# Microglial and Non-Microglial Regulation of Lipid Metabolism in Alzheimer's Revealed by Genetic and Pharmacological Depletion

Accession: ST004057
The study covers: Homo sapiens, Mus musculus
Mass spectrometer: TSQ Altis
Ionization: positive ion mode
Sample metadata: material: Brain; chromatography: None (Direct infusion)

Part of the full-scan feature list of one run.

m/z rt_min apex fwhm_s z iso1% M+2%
907.1 6.17 3.1e5 14 - - -
880.8 6.18 4.2e5 14 - - -
915.5 6.18 4.0e5 59 - - -
992.6 6.18 3.9e5 46 - - -
954.4 6.18 3.7e5 10 - - -
941.1 6.18 3.5e5 28 - - -
909.0 6.18 3.4e5 20 - - -
602.0 6.18 3.4e5 13 - - -
640.0 6.18 3.2e5 4 - - -
935.0 6.18 3.1e5 28 - - -
854.2 6.19 3.6e5 6 - - -
978.6 6.19 3.5e5 67 - - -
983.1 6.19 3.5e5 14 - - -
687.1 6.19 3.4e5 6 - - -
976.2 6.19 3.3e5 7 - - -
630.7 6.19 3.3e5 7 - - -
612.1 6.21 4.3e5 12 - - -
823.6 6.21 4.3e5 61 - - -
662.7 6.21 4.2e5 10 - - -
824.3 6.21 4.2e5 23 - - -
957.7 6.21 4.2e5 22 1 86 -
604.6 6.21 4.1e5 24 - - -
912.6 6.21 3.9e5 43 - - -
907.7 6.21 3.2e5 20 - - -
990.7 6.21 3.1e5 28 - - -
609.7 6.22 4.0e5 25 - - -
626.7 6.22 3.9e5 28 - - -
902.0 6.22 3.8e5 7 - - -
611.2 6.22 3.8e5 31 - - -
920.5 6.22 3.7e5 55 - - -
908.5 6.23 4.5e5 14 - - -
909.4 6.23 4.5e5 21 - - -
720.6 6.23 4.3e5 22 - - -
913.6 6.23 4.1e5 14 - - -
895.0 6.23 3.6e5 19 - - -
663.8 6.23 3.6e5 5 - - -
674.1 6.23 3.5e5 7 - - -
967.0 6.23 3.4e5 8 - - -
698.0 6.23 3.4e5 5 - - -
906.7 6.23 3.4e5 13 - - -
994.9 6.23 3.3e5 59 - - -
744.2 6.23 3.2e5 7 - - -
934.2 6.23 3.0e5 6 - - -
995.3 6.23 3.0e5 8 - - -
981.5 6.23 2.9e5 21 - - -
980.7 6.23 2.9e5 20 - - -
928.5 6.25 4.2e5 29 - - -
726.9 6.25 3.9e5 7 - - -
731.8 6.25 3.7e5 13 - - -
621.4 6.25 3.7e5 17 - - -
952.9 6.25 3.7e5 16 - - -
822.2 6.26 4.1e5 7 - - -
671.8 6.26 4.0e5 23 - - -
648.9 6.26 3.9e5 14 - - -
868.5 6.26 3.5e5 7 - - -
666.9 6.26 3.2e5 6 - - -
873.3 6.27 4.4e5 19 - - -
993.3 6.27 4.2e5 18 - - -
845.8 6.27 3.9e5 6 - - -
862.2 6.27 3.7e5 55 - - -
718.8 6.27 3.3e5 8 - - -
912.9 6.27 2.8e5 8 - - -
919.4 6.29 4.3e5 18 - - -
620.5 6.29 3.7e5 14 - - -
987.6 6.29 3.2e5 14 - - -
977.7 6.29 2.8e5 11 - - -
634.8 6.30 3.9e5 6 - - -
664.3 6.30 3.9e5 6 - - -
952.5 6.30 3.9e5 30 - - -
710.0 6.30 3.6e5 17 - - -
990.2 6.30 3.4e5 16 - - -
886.2 6.30 3.3e5 21 - - -
920.0 6.30 3.3e5 18 - - -
677.1 6.31 4.4e5 6 - - -
940.6 6.31 4.1e5 37 - - -
698.8 6.31 4.1e5 10 - - -
697.1 6.31 3.5e5 10 - - -
893.9 6.31 2.7e5 5 - - -
639.5 6.33 4.6e5 13 - - -
875.5 6.33 3.7e5 32 - - -
960.5 6.33 3.6e5 30 - - -
971.5 6.33 3.5e5 21 - - -
933.8 6.33 3.5e5 9 - - -
687.7 6.33 3.5e5 10 - - -
923.1 6.33 3.1e5 15 - - -
714.9 6.34 4.4e5 10 - - -
863.3 6.34 3.8e5 14 - - -
980.9 6.34 3.8e5 11 - - -
995.7 6.34 3.5e5 12 - - -
622.9 6.34 3.4e5 14 - - -
978.0 6.34 3.4e5 16 - - -
973.3 6.34 3.4e5 11 - - -
979.0 6.34 3.3e5 14 - - -
748.3 6.35 4.5e5 18 - - -
827.8 6.35 4.5e5 15 - - -
663.8 6.35 4.4e5 11 - - -
916.4 6.35 4.0e5 10 1 89 -
826.5 6.37 4.5e5 30 - - -
801.2 6.37 4.3e5 6 - - -
621.0 6.37 4.2e5 23 - - -
922.3 6.37 4.1e5 22 1 83 -
859.1 6.37 3.6e5 24 - - -
936.2 6.37 3.5e5 23 - - -
866.1 6.37 3.2e5 16 - - -
676.5 6.38 4.2e5 28 - - -
962.2 6.38 3.8e5 13 1 79 -
986.0 6.38 3.6e5 20 - - -
691.2 6.38 3.5e5 6 - - -
715.9 6.38 3.0e5 11 - - -
870.2 6.38 2.4e5 5 - - -
939.9 6.39 3.8e5 43 - - -
610.5 6.39 3.8e5 11 - - -
983.7 6.39 3.6e5 34 - - -
921.7 6.39 3.4e5 7 - - -
982.8 6.39 3.2e5 15 - - -
968.6 6.41 4.2e5 22 - - -
609.3 6.41 3.6e5 8 - - -
835.1 6.41 3.3e5 6 - - -
943.3 6.42 4.4e5 7 - - -
959.9 6.42 3.7e5 14 - - -
935.4 6.42 3.6e5 15 - - -
644.1 6.42 3.0e5 10 - - -
938.4 6.42 2.6e5 5 - - -
996.6 6.43 3.9e5 21 - - -
912.0 6.43 3.8e5 10 1 70 -
635.9 6.43 3.8e5 7 - - -
729.8 6.43 3.8e5 10 - - -
655.0 6.43 3.7e5 10 - - -
970.7 6.43 3.7e5 51 - - -
889.8 6.43 3.5e5 14 - - -
990.4 6.43 3.4e5 6 - - -
868.5 6.45 4.4e5 18 - - -
901.9 6.45 4.2e5 6 - - -
628.1 6.45 3.8e5 8 - - -
975.3 6.45 3.6e5 14 - - -
957.3 6.45 3.3e5 33 - - -
883.3 6.45 3.3e5 31 - - -
890.1 6.45 2.8e5 8 - - -
951.2 6.45 2.8e5 8 - - -
605.0 6.46 4.4e5 14 - - -
618.8 6.46 4.2e5 7 - - -
702.2 6.46 4.2e5 18 - - -
900.7 6.46 4.1e5 35 - - -
987.9 6.46 3.9e5 30 - - -
910.8 6.46 3.7e5 17 - - -
877.0 6.46 3.6e5 18 - - -
663.0 6.46 3.5e5 13 - - -
913.9 6.46 3.4e5 13 - - -
884.1 6.46 2.9e5 10 - - -
937.7 6.47 3.5e5 8 - - -
874.1 6.47 3.2e5 9 - - -
880.3 6.50 4.4e5 35 - - -
708.7 6.50 3.7e5 13 - - -
872.1 6.50 3.6e5 28 - - -
882.3 6.50 3.6e5 6 - - -
987.1 6.50 3.5e5 27 - - -
866.2 6.50 3.5e5 11 - - -
865.1 6.50 3.4e5 6 - - -
900.0 6.50 3.2e5 6 - - -
970.4 6.50 3.2e5 10 - - -
732.1 6.51 4.3e5 14 - - -
637.0 6.51 4.2e5 9 - - -
602.1 6.51 4.1e5 22 - - -
744.1 6.51 4.1e5 19 - - -
674.0 6.51 4.0e5 9 - - -
610.9 6.51 3.8e5 7 - - -
998.8 6.51 3.8e5 31 - - -
913.4 6.51 3.6e5 4 - - -
984.4 6.51 3.4e5 30 - - -
907.2 6.51 3.3e5 10 - - -
836.3 6.51 3.1e5 7 - - -
901.0 6.51 3.0e5 21 - - -
715.0 6.51 2.7e5 6 - - -
786.0 6.53 4.6e5 15 - - -
785.0 6.53 4.2e5 10 - - -
888.9 6.53 3.9e5 17 - - -
991.6 6.53 3.9e5 31 - - -
941.7 6.53 3.6e5 38 - - -
891.0 6.53 3.6e5 14 - - -
915.0 6.53 3.5e5 10 - - -
971.8 6.53 3.3e5 27 - - -
943.0 6.53 2.6e5 6 - - -
718.2 6.54 4.3e5 22 - - -
717.4 6.54 4.3e5 5 - - -
958.0 6.54 4.1e5 40 - - -
846.1 6.54 3.7e5 5 - - -
893.0 6.54 3.3e5 9 - - -
611.9 6.54 3.2e5 18 - - -
687.0 6.55 3.8e5 9 - - -
971.3 6.55 3.7e5 22 - - -
988.7 6.55 3.3e5 25 - - -
949.3 6.55 3.1e5 11 - - -
933.4 6.55 2.9e5 10 - - -
953.1 6.55 2.6e5 8 - - -
906.9 6.57 4.4e5 7 - - -
824.1 6.57 4.2e5 14 - - -
926.5 6.57 3.9e5 13 - - -
911.6 6.57 3.8e5 10 - - -
885.6 6.57 3.8e5 13 - - -
873.7 6.57 3.6e5 6 - - -
